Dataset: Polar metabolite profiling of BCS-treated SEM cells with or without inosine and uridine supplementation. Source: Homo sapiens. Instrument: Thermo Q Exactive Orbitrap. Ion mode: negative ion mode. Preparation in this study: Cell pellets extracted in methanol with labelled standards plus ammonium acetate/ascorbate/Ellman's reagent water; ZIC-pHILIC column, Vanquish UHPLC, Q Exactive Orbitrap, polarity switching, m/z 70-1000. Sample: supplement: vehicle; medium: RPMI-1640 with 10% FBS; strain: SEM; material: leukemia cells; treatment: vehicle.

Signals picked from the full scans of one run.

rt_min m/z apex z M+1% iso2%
14.36 274.880 3.0e4 - - -
14.36 508.065 2.8e4 - - -
14.36 391.982 2.4e4 - - -
14.36 100.004 2.3e4 - - -
14.36 102.028 2.3e4 - - -
14.38 291.953 5.4e4 - - -
14.38 395.046 3.6e4 - - -
14.38 635.093 3.4e4 - - -
14.38 185.119 3.0e4 - - -
14.38 212.974 2.6e4 - - -
14.40 313.004 4.3e5 - - -
14.40 373.041 2.3e5 1 16 -
14.40 195.907 1.8e5 - - -
14.40 609.097 3.7e4 - - -
14.40 343.031 3.5e4 - - -
14.42 194.907 1.1e6 - - -
14.42 507.062 9.3e4 - - -
14.42 267.014 7.8e4 - - -
14.42 242.961 3.5e4 - - -
14.42 259.009 3.2e4 - - -
14.42 179.036 2.6e4 - - -
14.42 503.981 2.1e4 - - -
14.42 315.000 2.1e4 - - -
14.44 272.883 2.8e5 - - -
14.44 385.041 2.7e4 - - -
14.44 389.036 2.5e4 - - -
14.46 495.891 2.9e4 - - -
14.46 292.892 2.8e4 - - -
14.46 215.003 2.4e4 - - -
14.46 118.928 2.4e4 - - -
14.48 175.088 3.9e4 - - -
14.48 450.948 2.8e4 - - -
14.48 138.003 2.6e4 - - -
14.48 235.122 2.4e4 - - -
14.50 128.037 8.0e5 - - -
14.50 225.005 3.5e4 - - -
14.50 442.962 2.5e4 - - -
14.50 395.176 2.4e4 - - -
14.50 443.046 2.3e4 - - -
14.50 221.010 2.1e4 - - -
14.52 313.020 5.6e4 - - -
14.52 533.078 3.4e4 - - -
14.52 118.010 2.5e4 - - -
14.54 145.016 6.1e5 - - -
14.54 494.890 1.1e5 - - -
14.54 394.944 8.1e4 - - -
14.54 175.018 8.0e4 - - -
14.54 175.019 7.0e4 - - -
14.54 586.993 5.0e4 - - -
14.54 572.001 4.9e4 - - -
14.54 311.005 3.2e4 - - -
14.54 394.757 2.9e4 - - -
14.54 241.218 2.4e4 - - -
14.54 185.119 2.1e4 - - -
14.56 356.026 7.8e4 - - -
14.56 253.000 3.8e4 - - -
14.56 288.975 3.0e4 - - -
14.56 164.985 2.7e4 - - -
14.56 240.871 1.9e4 - - -
14.58 273.883 7.2e4 - - -
14.58 394.999 4.0e4 - - -
14.58 136.005 2.3e4 - - -
14.58 134.917 1.9e4 - - -
14.58 245.039 1.8e4 - - -
14.60 790.941 2.6e5 1 41 -
14.60 570.998 2.2e5 - - -
14.60 492.932 4.5e4 - - -
14.60 398.967 3.8e4 - - -
14.60 395.171 3.7e4 - - -
14.60 98.743 3.2e4 - - -
14.60 445.062 3.2e4 - - -
14.60 138.972 2.8e4 - - -
14.60 207.030 2.1e4 - - -
14.60 447.042 2.0e4 - - -
14.60 459.042 1.8e4 - - -
14.62 363.996 3.3e4 - - -
14.62 209.010 3.0e4 - - -
14.62 239.141 1.9e4 - - -
14.64 96.960 6.7e5 - - -
14.64 312.008 1.1e5 - - -
14.64 335.026 4.4e4 - - -
14.64 477.052 3.9e4 - - -
14.64 174.938 3.1e4 - - -
14.64 276.932 3.1e4 - - -
14.64 531.976 3.0e4 - - -
14.64 231.973 3.0e4 - - -
14.64 433.062 2.9e4 - - -
14.64 468.959 2.9e4 - - -
14.64 185.156 2.5e4 - - -
14.64 201.005 2.0e4 - - -
14.64 169.099 2.0e4 - - -
14.64 201.982 2.0e4 - - -
14.66 145.016 5.3e5 - - -
14.66 381.970 9.8e4 - - -
14.66 196.904 5.3e4 - - -
14.66 206.047 2.6e4 - - -
14.66 238.892 2.3e4 - - -
14.66 175.039 2.1e4 - - -
14.66 335.902 2.1e4 - - -
14.66 232.994 2.0e4 - - -
14.66 549.054 1.9e4 - - -
14.66 261.061 1.8e4 - - -
14.68 384.003 1.2e5 1 19 -
14.68 155.990 3.8e4 - - -
14.70 350.861 4.2e4 - - -
14.70 221.082 3.4e4 - - -
14.70 207.016 3.2e4 - - -
14.70 194.928 2.6e4 - - -
14.70 359.026 2.0e4 - - -
14.72 145.016 5.6e5 - - -
14.72 372.971 1.4e5 - - -
14.72 259.921 3.9e4 - - -
14.72 715.944 3.2e4 - - -
14.72 243.015 3.0e4 - - -
14.72 205.000 2.8e4 - - -
14.72 226.182 2.5e4 - - -
14.72 156.003 2.1e4 - - -
14.72 213.187 2.1e4 - - -
14.75 229.977 6.1e5 1 8 -
14.75 185.988 2.3e5 - - -
14.75 275.041 1.5e5 - - -
14.75 305.015 6.1e4 - - -
14.75 389.985 5.2e4 - - -
14.75 134.975 2.3e4 - - -
14.75 294.904 2.3e4 - - -
14.75 130.052 2.2e4 - - -
14.75 132.032 2.2e4 - - -
14.75 332.034 2.1e4 - - -
14.75 275.005 2.0e4 - - -
14.75 230.986 1.8e4 - - -
14.75 279.939 1.8e4 - - -
14.77 254.982 1.2e6 1 6 5
14.77 218.945 3.3e4 - - -
14.77 537.054 3.3e4 - - -
14.77 297.883 2.7e4 - - -
14.77 336.869 1.9e4 - - -
14.77 458.909 1.8e4 - - -
14.79 136.864 2.9e4 - - -
14.79 155.948 2.4e4 - - -
14.79 143.036 2.4e4 - - -
14.81 479.068 7.1e4 - - -
14.81 314.006 3.4e4 - - -
14.83 501.216 3.1e4 - - -
14.83 289.056 2.7e4 - - -
14.83 116.008 2.4e4 - - -
14.83 136.941 2.3e4 - - -
14.85 287.041 3.0e4 - - -
14.87 80.965 5.7e5 - - -
14.87 245.972 1.7e5 - - -
14.87 369.003 4.5e4 - - -
14.87 170.996 2.2e4 - - -
14.87 156.956 2.1e4 - - -
14.87 293.052 1.8e4 - - -
14.87 201.041 1.8e4 - - -
14.89 112.990 2.7e5 - - -
14.89 379.052 4.7e4 - - -
14.89 240.966 2.6e4 - - -
14.91 263.475 2.7e4 - - -
14.91 206.031 2.3e4 - - -
14.91 141.003 1.9e4 - - -
14.93 379.992 3.9e4 - - -
14.93 186.990 3.5e4 - - -
14.93 140.984 3.1e4 - - -
14.93 390.032 2.7e4 - - -
14.93 319.031 2.7e4 - - -
14.93 269.212 2.1e4 - - -
14.95 197.959 4.4e4 - - -
14.95 503.049 4.1e4 - - -
14.95 398.956 3.0e4 - - -
14.95 341.109 2.8e4 - - -
14.95 88.040 2.5e4 - - -
14.95 226.182 2.4e4 - - -
14.95 792.939 2.1e4 - - -
14.95 199.955 2.1e4 - - -
14.97 194.941 5.4e4 - - -
14.97 175.087 3.0e4 - - -
14.97 180.031 2.7e4 - - -
14.97 481.977 2.4e4 - - -
14.97 221.083 2.4e4 - - -
14.99 127.005 6.6e5 - - -
14.99 176.934 2.4e4 - - -
14.99 194.047 2.0e4 - - -
14.99 315.001 1.9e4 - - -
15.01 219.042 2.3e4 - - -
15.03 378.988 2.2e5 - - -
15.03 398.967 2.9e4 - - -
15.03 100.004 2.5e4 - - -
15.05 145.016 5.3e5 - - -
15.05 214.072 3.3e4 - - -
15.05 90.971 3.0e4 - - -
15.05 365.975 2.6e4 - - -
15.05 201.005 2.4e4 - - -
15.05 130.016 2.4e4 - - -
15.05 291.036 2.2e4 - - -
15.07 128.037 8.1e5 - - -
15.07 80.965 5.6e5 - - -
15.07 508.927 6.1e4 - - -
15.07 275.979 2.7e4 - - -
15.07 477.052 2.7e4 - - -
15.07 178.016 2.4e4 - - -
